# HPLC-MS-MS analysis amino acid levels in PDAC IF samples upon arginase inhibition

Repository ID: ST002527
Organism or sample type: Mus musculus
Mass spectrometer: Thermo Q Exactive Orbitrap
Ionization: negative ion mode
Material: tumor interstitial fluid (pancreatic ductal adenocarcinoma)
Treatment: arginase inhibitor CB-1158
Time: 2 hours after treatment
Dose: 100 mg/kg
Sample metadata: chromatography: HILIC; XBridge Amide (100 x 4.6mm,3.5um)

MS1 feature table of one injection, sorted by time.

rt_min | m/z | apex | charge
4.06 | 465.1665 | 7.0e5 | 1
4.06 | 211.1341 | 6.5e5 | 1
4.06 | 185.1185 | 4.4e5 | -
4.06 | 297.1346 | 4.3e5 | -
4.06 | 253.1448 | 4.2e5 | 1
4.06 | 357.1559 | 3.8e5 | 1
4.06 | 383.2445 | 3.3e5 | 1
4.06 | 333.2078 | 3.1e5 | 1
4.06 | 436.2837 | 2.4e5 | -
4.06 | 353.2340 | 2.2e5 | -
4.06 | 143.1079 | 2.2e5 | -
4.06 | 452.2791 | 1.8e5 | -
4.06 | 480.3102 | 1.7e5 | -
4.06 | 249.1264 | 1.5e5 | -
4.06 | 221.0822 | 1.3e5 | -
4.06 | 241.0722 | 1.3e5 | -
4.06 | 199.1342 | 1.2e5 | -
4.06 | 297.1470 | 1.2e5 | -
4.06 | 283.1914 | 1.2e5 | -
4.06 | 462.2990 | 1.0e5 | -
4.06 | 464.3150 | 9.4e4 | -
4.06 | 359.1908 | 8.9e4 | -
4.06 | 285.2074 | 8.8e4 | -
4.06 | 163.0766 | 8.4e4 | -
4.06 | 183.1029 | 7.9e4 | -
4.06 | 201.1498 | 7.6e4 | -
4.06 | 227.1289 | 7.5e4 | -
4.06 | 178.0671 | 7.3e4 | -
4.06 | 389.2104 | 7.2e4 | -
4.06 | 199.0071 | 7.1e4 | -
4.06 | 287.2230 | 6.9e4 | -
4.06 | 478.2945 | 6.4e4 | -
4.06 | 177.0923 | 6.1e4 | -
4.06 | 329.2340 | 6.0e4 | -
4.06 | 179.0716 | 5.9e4 | -
4.06 | 387.1677 | 5.3e4 | -
4.06 | 225.0169 | 5.2e4 | -
4.06 | 267.1602 | 5.0e4 | -
4.06 | 222.0177 | 4.8e4 | -
4.06 | 241.1450 | 4.6e4 | -
4.06 | 255.1601 | 4.6e4 | -
4.06 | 195.1028 | 4.5e4 | -
4.08 | 137.0245 | 5.7e5 | -
4.08 | 389.1918 | 2.7e5 | 1
4.08 | 171.0123 | 1.4e5 | -
4.08 | 369.2293 | 1.0e5 | -
4.08 | 156.9978 | 7.4e4 | -
4.08 | 173.1184 | 6.9e4 | -
4.08 | 163.0403 | 5.1e4 | -
4.11 | 333.1114 | 6.9e5 | 1
4.11 | 159.0665 | 1.0e5 | -
4.13 | 201.0257 | 7.1e5 | 1
4.13 | 179.0384 | 6.3e5 | 1
4.13 | 173.0044 | 3.0e5 | -
4.13 | 220.9960 | 9.8e4 | -
4.13 | 145.0510 | 7.9e4 | -
4.13 | 241.0308 | 7.6e4 | -
4.13 | 196.9945 | 5.0e4 | -
4.13 | 160.9357 | 3.4e4 | -
4.13 | 120.0699 | 3.3e4 | -
4.15 | 119.0171 | 6.6e5 | -
4.15 | 172.9916 | 5.7e5 | 1
4.15 | 172.9581 | 1.6e5 | -
4.15 | 194.9558 | 8.6e4 | -
4.15 | 226.9966 | 7.9e4 | -
4.15 | 124.9915 | 4.6e4 | -
4.15 | 121.0140 | 3.4e4 | -
4.15 | 255.2468 | 3.0e4 | -
4.18 | 208.9348 | 2.8e5 | -
4.18 | 299.0065 | 1.6e5 | -
4.18 | 141.0216 | 6.5e4 | -
4.18 | 374.9927 | 5.2e4 | -
4.18 | 138.9877 | 5.1e4 | -
4.18 | 400.0033 | 4.5e4 | -
4.18 | 410.2015 | 4.4e4 | -
4.18 | 120.0167 | 4.1e4 | -
4.18 | 252.9785 | 3.6e4 | -
4.18 | 168.0305 | 3.6e4 | -
4.18 | 209.9344 | 3.1e4 | -
4.18 | 396.9840 | 3.1e4 | -
4.18 | 243.0278 | 2.7e4 | -
4.20 | 149.0010 | 3.2e5 | -
4.20 | 84.9516 | 3.2e5 | -
4.20 | 192.9587 | 2.3e5 | -
4.20 | 314.9803 | 2.0e5 | -
4.20 | 103.0400 | 1.9e5 | -
4.20 | 234.9759 | 1.9e5 | -
4.20 | 127.0014 | 1.2e5 | -
4.20 | 210.9317 | 1.1e5 | -
4.20 | 414.2139 | 1.0e5 | -
4.20 | 235.9739 | 1.0e5 | -
4.20 | 197.0491 | 1.0e5 | -
4.20 | 238.9940 | 1.0e5 | -
4.20 | 250.9818 | 7.7e4 | -
4.20 | 236.9713 | 6.7e4 | -
4.20 | 126.9001 | 6.5e4 | -
4.20 | 157.0506 | 5.8e4 | -
4.20 | 102.0560 | 5.4e4 | -
4.20 | 404.0161 | 5.1e4 | -
4.20 | 360.1304 | 4.3e4 | -
4.20 | 68.9958 | 4.2e4 | -
4.20 | 197.1185 | 3.9e4 | -
4.20 | 117.0557 | 3.9e4 | -
4.20 | 141.0245 | 3.8e4 | -
4.20 | 159.9924 | 3.3e4 | -
4.20 | 293.0046 | 3.3e4 | -
4.20 | 336.9714 | 3.1e4 | -
4.20 | 249.0076 | 3.0e4 | -
4.20 | 320.9975 | 2.9e4 | -
4.20 | 168.9143 | 2.8e4 | -
4.20 | 184.0102 | 2.7e4 | -
4.20 | 154.0512 | 2.3e4 | -
4.22 | 237.9946 | 9.8e4 | -
4.22 | 179.0117 | 9.3e4 | -
4.22 | 309.0746 | 8.0e4 | -
4.22 | 267.0905 | 6.3e4 | -
4.22 | 202.9878 | 5.4e4 | -
4.22 | 217.0119 | 4.1e4 | -
4.22 | 169.0177 | 4.1e4 | -
4.22 | 141.0622 | 3.2e4 | -
4.22 | 122.0856 | 3.2e4 | -
4.22 | 412.9578 | 3.2e4 | -
4.22 | 228.9935 | 3.0e4 | -
4.22 | 176.9812 | 2.9e4 | -
4.22 | 157.0442 | 2.5e4 | -
4.22 | 128.0530 | 2.2e4 | -
4.25 | 306.9240 | 2.9e5 | -
4.25 | 158.9118 | 1.1e5 | -
4.25 | 223.0201 | 1.1e5 | -
4.25 | 141.0116 | 8.6e4 | -
4.25 | 143.0213 | 7.6e4 | -
4.25 | 138.0562 | 5.2e4 | -
4.25 | 198.0410 | 5.0e4 | -
4.25 | 262.9728 | 5.0e4 | -
4.25 | 112.9716 | 3.0e4 | -
4.25 | 140.9716 | 2.7e4 | -
4.25 | 148.0616 | 2.5e4 | -
4.25 | 171.0276 | 2.2e4 | -
4.27 | 182.0461 | 4.8e5 | -
4.27 | 242.0072 | 3.3e5 | -
4.27 | 360.7150 | 1.4e5 | -
4.27 | 190.9487 | 8.5e4 | -
4.27 | 241.0121 | 6.2e4 | -
4.27 | 286.9117 | 4.2e4 | -
4.27 | 219.9776 | 4.0e4 | -
4.27 | 180.0879 | 3.4e4 | -
4.27 | 153.0558 | 3.1e4 | -
4.27 | 120.0204 | 3.1e4 | -
4.27 | 148.0440 | 2.6e4 | -
4.27 | 104.0353 | 2.4e4 | -
4.27 | 200.0234 | 2.3e4 | -
4.27 | 180.8789 | 2.2e4 | -
4.30 | 125.9003 | 5.4e4 | -
4.30 | 267.0277 | 4.3e4 | -
4.30 | 126.0310 | 4.3e4 | -
4.30 | 91.0506 | 3.3e4 | -
4.30 | 189.9899 | 3.3e4 | -
4.30 | 106.0411 | 3.2e4 | -
4.32 | 142.9753 | 8.9e4 | -
4.32 | 100.9336 | 7.6e4 | -
4.32 | 169.9290 | 3.3e4 | -
4.32 | 231.1755 | 3.2e4 | -
4.32 | 152.9962 | 2.6e4 | -
4.32 | 66.0113 | 2.6e4 | -
4.32 | 124.9994 | 2.3e4 | -
4.34 | 167.9318 | 8.5e4 | -
4.34 | 181.0508 | 6.9e4 | -
4.34 | 156.9841 | 6.6e4 | -
4.34 | 89.0218 | 4.6e4 | -
4.34 | 126.9360 | 2.2e4 | -
4.37 | 178.8806 | 7.6e4 | -
4.37 | 157.8722 | 7.6e4 | -
4.37 | 243.0097 | 3.2e4 | -
4.37 | 232.9249 | 3.2e4 | -
4.37 | 159.8695 | 2.5e4 | -
4.42 | 130.9443 | 2.3e5 | -
4.42 | 362.7147 | 1.5e5 | -
4.42 | 188.9517 | 1.3e5 | -
4.42 | 227.0330 | 8.1e4 | -
4.42 | 156.9842 | 5.9e4 | -
4.42 | 281.0434 | 3.3e4 | -
4.42 | 135.0760 | 3.2e4 | -
4.42 | 141.7997 | 2.5e4 | -
4.42 | 140.2408 | 2.5e4 | -
4.44 | 231.9922 | 1.4e5 | -
4.44 | 155.8743 | 1.3e5 | -
4.44 | 211.0587 | 1.1e5 | -
4.44 | 235.9536 | 6.3e4 | -
4.44 | 115.9208 | 6.1e4 | -
4.44 | 247.8098 | 5.8e4 | -
4.44 | 287.0022 | 5.6e4 | -
4.44 | 202.0511 | 5.5e4 | -
4.44 | 148.9067 | 4.4e4 | -
4.44 | 214.0334 | 3.1e4 | -
4.44 | 131.9444 | 3.1e4 | -
4.44 | 249.8078 | 3.1e4 | -
4.44 | 140.0355 | 3.0e4 | -
4.44 | 209.0820 | 2.9e4 | -
4.44 | 268.0311 | 2.5e4 | -
4.44 | 178.0512 | 1.9e4 | -
